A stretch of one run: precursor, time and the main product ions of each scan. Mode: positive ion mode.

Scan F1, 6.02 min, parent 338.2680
55.0545; 2675,
57.0337; 2472,
62.0601; 4967,
67.0542; 6349,
69.0698; 5197,
81.0697; 10000,
83.0853; 4257,
93.0697; 2619,
95.0853; 9710,
97.1010; 2799,
109.1010; 5543,
123.1166; 2561,
214.1433; 3929,
320.2577; 3911

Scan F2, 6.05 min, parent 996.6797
270.2786; 231,
282.2784; 1588,
300.2888; 1891,
318.2992; 10000,
319.3026; 807

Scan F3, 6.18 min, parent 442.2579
69.0699; 5122,
81.0697; 6172,
95.0853; 4246,
123.1165; 3982,
150.0547; 9707,
201.1634; 8940,
283.1689; 6123,
286.1068; 5615,
304.1173; 4998,
388.2260; 4607,
406.2367; 7021,
424.2472; 10000,
425.2600; 3965,
442.2534; 5366

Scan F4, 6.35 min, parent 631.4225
263.1312; 858,
281.1419; 1765,
304.1577; 366,
317.1781; 690,
335.1885; 10000,
336.1919; 1042,
353.1991; 2576,
354.2022; 272,
376.2149; 2417,
377.2179; 308,
613.3682; 209

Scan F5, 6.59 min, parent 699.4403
95.0853; 344,
137.0596; 604,
165.1272; 336,
265.2521; 660,
266.2558; 328,
293.2108; 554,
315.1924; 5830,
316.1958; 676,
339.2886; 662,
347.2185; 4214,
348.2217; 575,
357.2990; 355,
375.2133; 10000,
376.2167; 1256

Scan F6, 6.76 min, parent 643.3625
283.1144; 594,
329.1187; 366,
331.1354; 538,
331.1873; 708,
333.2027; 570,
347.1272; 390,
348.1458; 619,
349.1451; 10000,
350.1488; 1335,
366.1594; 629,
367.1558; 9878,
368.1590; 1296,
390.1717; 5894,
391.1747; 866

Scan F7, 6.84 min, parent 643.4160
311.1096; 2566,
313.1768; 1427,
331.1872; 5522,
333.2029; 1092,
335.2185; 1103,
349.1452; 9751,
350.1491; 1318,
355.2234; 1372,
367.1559; 10000,
368.1589; 1198,
390.1718; 5913,
391.1752; 793,
625.4053; 1077,
643.4224; 6499

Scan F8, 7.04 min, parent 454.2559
59.0499; 435,
69.0699; 609,
81.0698; 244,
83.0855; 297,
193.0832; 8496,
194.0867; 497,
244.1693; 546,
284.1616; 7139,
285.1652; 746,
317.2080; 2375,
318.2116; 267,
325.1866; 269,
409.2721; 515,
454.2505; 10000

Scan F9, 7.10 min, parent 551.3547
86.0963; 143,
111.0415; 94,
127.0365; 114,
155.0675; 91,
171.0624; 115,
184.0730; 1720,
184.1693; 217,
185.0769; 147,
199.0939; 131,
287.1458; 80,
425.2132; 83,
465.2449; 211,
510.2807; 71,
551.3547; 10000

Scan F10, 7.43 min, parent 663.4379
184.0730; 417,
215.0810; 594,
233.0916; 897,
281.1352; 443,
325.2264; 244,
335.2135; 531,
353.2217; 1024,
371.2319; 10000,
372.2352; 1121,
415.3196; 528,
495.2647; 240,
663.4367; 1068

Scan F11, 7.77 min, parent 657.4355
74.0599; 7769,
315.1923; 1495,
330.2996; 1558,
333.2027; 850,
347.2184; 7461,
348.2216; 737,
457.2539; 901,
475.2652; 1385,
607.3951; 676,
624.3934; 949,
625.4012; 715,
639.4221; 3777,
640.4254; 806,
657.4319; 10000

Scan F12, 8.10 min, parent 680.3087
336.0754; 1016,
364.0712; 1406,
412.1558; 3916,
421.1412; 1456,
438.1432; 2393,
440.1884; 1306,
442.2029; 1078,
447.1177; 1019,
465.1308; 10000,
466.1339; 1309,
609.2598; 8872,
610.2624; 1888,
637.2916; 2678,
680.3091; 3972

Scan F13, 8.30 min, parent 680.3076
336.0756; 1142,
364.0708; 1455,
412.1559; 3469,
421.1405; 1406,
438.1433; 2559,
440.1883; 1174,
465.1308; 10000,
466.1333; 1340,
582.2447; 1418,
609.2599; 8638,
610.2630; 1971,
637.2925; 2893,
638.3019; 1561,
680.3095; 4175

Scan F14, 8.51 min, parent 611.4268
81.0685; 622,
312.2314; 2347,
313.1774; 614,
313.2344; 611,
314.1798; 749,
315.1920; 1311,
317.2078; 5034,
318.2113; 649,
331.1870; 2319,
332.1904; 2698,
333.2025; 8008,
334.2061; 1321,
593.4153; 1235,
611.4189; 10000

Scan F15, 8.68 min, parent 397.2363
57.0701; 1332,
69.0698; 5124,
81.0334; 1058,
81.0697; 1620,
83.0853; 2270,
95.0490; 1185,
95.0853; 1302,
107.0489; 2276,
107.0853; 961,
109.1010; 777,
147.1165; 1072,
165.1270; 1104,
352.3567; 897,
397.2407; 10000

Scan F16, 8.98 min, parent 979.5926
203.0521; 163,
259.0780; 154,
306.2781; 235,
347.0934; 233,
365.1040; 521,
421.1300; 272,
537.3019; 3645,
538.3052; 588,
699.3527; 4614,
700.3559; 936,
817.5396; 519,
818.5428; 145,
979.5921; 10000

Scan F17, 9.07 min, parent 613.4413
60.0446; 348,
81.0697; 469,
95.0853; 465,
195.0988; 323,
306.2784; 479,
312.2318; 358,
317.2079; 3926,
318.2113; 460,
333.2028; 1398,
334.2060; 566,
335.2183; 10000,
336.2219; 991,
595.4310; 495,
613.4390; 8516

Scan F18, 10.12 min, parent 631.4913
67.0543; 4736,
69.0698; 3567,
81.0697; 5913,
93.0698; 4102,
95.0854; 4568,
107.0854; 2979,
109.1010; 2683,
121.1011; 2544,
133.1009; 2664,
151.1115; 4175,
277.2156; 10000,
337.2729; 6577,
613.4805; 6187,
631.4863; 6943

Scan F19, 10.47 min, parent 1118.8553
81.0675; 282,
95.0827; 296,
220.0895; 2510,
319.2235; 687,
321.2391; 1516,
623.5005; 308,
639.4931; 1901,
640.4972; 351,
641.5092; 1263,
920.7340; 629,
921.7483; 10000,
922.7523; 2371,
1118.8547; 7192

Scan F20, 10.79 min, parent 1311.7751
412.1563; 10000,
430.1674; 3328,
440.1881; 3096,
483.2076; 3616,
484.2133; 9712,
501.2172; 5337,
502.2237; 5435,
525.2401; 4841,
811.4312; 6289,
841.4408; 4966,
864.4695; 4189,
882.4810; 9619,
894.4800; 4302,
912.4913; 8652

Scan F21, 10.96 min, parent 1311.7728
412.1559; 10000,
430.1688; 2688,
483.2078; 2827,
484.2137; 9043,
485.2232; 2661,
501.2169; 4497,
502.2239; 5869,
525.2405; 4636,
595.2825; 2874,
811.4327; 4612,
841.4392; 3289,
882.4794; 6699,
894.4799; 2759,
912.4918; 6245

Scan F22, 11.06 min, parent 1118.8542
81.0677; 412,
95.0831; 287,
109.0985; 224,
220.0901; 2603,
319.2229; 657,
321.2392; 1415,
623.4991; 369,
639.4938; 1917,
640.4986; 376,
641.5094; 1182,
920.7396; 454,
921.7482; 10000,
922.7516; 2769,
1118.8541; 7627

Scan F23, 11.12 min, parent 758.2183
73.0467; 1295,
91.0572; 4167,
114.0732; 1808,
149.0446; 1279,
167.0551; 4189,
184.0730; 2710,
225.0426; 2273,
239.0943; 2947,
299.0610; 10000,
300.0619; 1548,
344.9755; 1527,
355.0691; 1714,
359.0275; 3943,
415.0356; 1581

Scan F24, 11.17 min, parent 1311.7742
412.1560; 10000,
430.1672; 2917,
484.2137; 9634,
485.2246; 3213,
501.2168; 4226,
502.2237; 6006,
525.2402; 4404,
811.4307; 4075,
825.4395; 2991,
841.4417; 4038,
882.4799; 6440,
896.4954; 3115,
897.4982; 3171,
912.4911; 8110

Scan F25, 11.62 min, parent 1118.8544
81.0682; 330,
95.0835; 316,
220.0940; 2146,
319.2233; 590,
321.2391; 1266,
601.5180; 240,
623.4991; 254,
639.4939; 1481,
640.4964; 309,
641.5098; 986,
920.7321; 556,
921.7485; 10000,
922.7515; 2220,
1118.8534; 8506

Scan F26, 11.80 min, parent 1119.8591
81.0682; 669,
95.0835; 640,
220.0941; 3831,
221.0974; 486,
319.2234; 974,
321.2394; 2439,
639.4941; 2345,
640.4973; 1360,
641.5091; 1732,
642.5130; 804,
921.7485; 10000,
922.7521; 8433,
923.7573; 1586,
1119.8574; 7144

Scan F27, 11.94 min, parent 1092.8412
81.0684; 1097,
95.0838; 1245,
198.1122; 7241,
220.0939; 2661,
309.2788; 792,
319.2228; 1147,
321.2388; 1328,
599.5011; 1077,
613.4799; 649,
615.4941; 2368,
639.4943; 1940,
895.7327; 10000,
896.7361; 2490,
1092.8374; 7212

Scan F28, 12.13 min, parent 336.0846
229.9589; 10000,
232.8699; 2649,
233.9902; 1382,
238.9955; 3140,
257.0062; 1053,
271.8683; 1384,
272.8651; 2817,
289.8785; 1814,
290.8755; 3054,
295.0578; 2468,
295.8807; 1628,
313.0685; 4502,
313.8914; 1536,
336.0845; 4600

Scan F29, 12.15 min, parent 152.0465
69.9932; 562,
78.9986; 1091,
79.9963; 284,
88.0040; 5625,
89.0016; 1466,
91.0085; 742,
100.0137; 500,
111.0197; 10000,
112.0173; 2598,
115.9635; 1821,
117.9589; 468,
138.9795; 499

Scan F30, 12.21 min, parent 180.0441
56.9650; 9199,
57.0701; 2444,
97.9912; 4558,
98.9609; 713,
111.9681; 933,
113.9634; 1686,
116.0017; 2593,
116.9717; 10000,
120.0442; 1133,
131.9740; 963,
139.0177; 1161,
139.9876; 7715,
148.0516; 1263,
157.0569; 3013

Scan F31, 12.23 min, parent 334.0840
158.9736; 879,
176.9841; 401,
252.0304; 679,
270.0418; 6211,
271.0442; 452,
287.0559; 544,
288.0523; 6655,
289.0555; 499,
292.0623; 287,
293.0576; 10000,
294.0606; 975,
311.0684; 2466,
312.0712; 259,
334.0842; 4268

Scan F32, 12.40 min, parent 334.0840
158.9736; 890,
176.9842; 382,
252.0304; 698,
270.0417; 6709,
271.0444; 537,
288.0523; 7065,
289.0552; 602,
293.0576; 10000,
294.0607; 946,
311.0682; 2590,
312.0716; 268,
334.0841; 1713

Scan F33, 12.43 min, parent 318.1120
197.8907; 2017,
214.8951; 1288,
215.9012; 2241,
244.8595; 3508,
253.8802; 5771,
254.8437; 3833,
267.8968; 1519,
272.0800; 7627,
272.8543; 10000,
276.8963; 5786,
290.0908; 2510,
294.9074; 1085,
295.0958; 1821,
295.8657; 1897

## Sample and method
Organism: Alternaria
Mass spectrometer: Q Exactive
Extract: ethyl acetate
Time: 3 weeks
Material: fungal culture extract
Method: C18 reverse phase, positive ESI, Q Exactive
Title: Chemical and Genetic Fungal Diversity
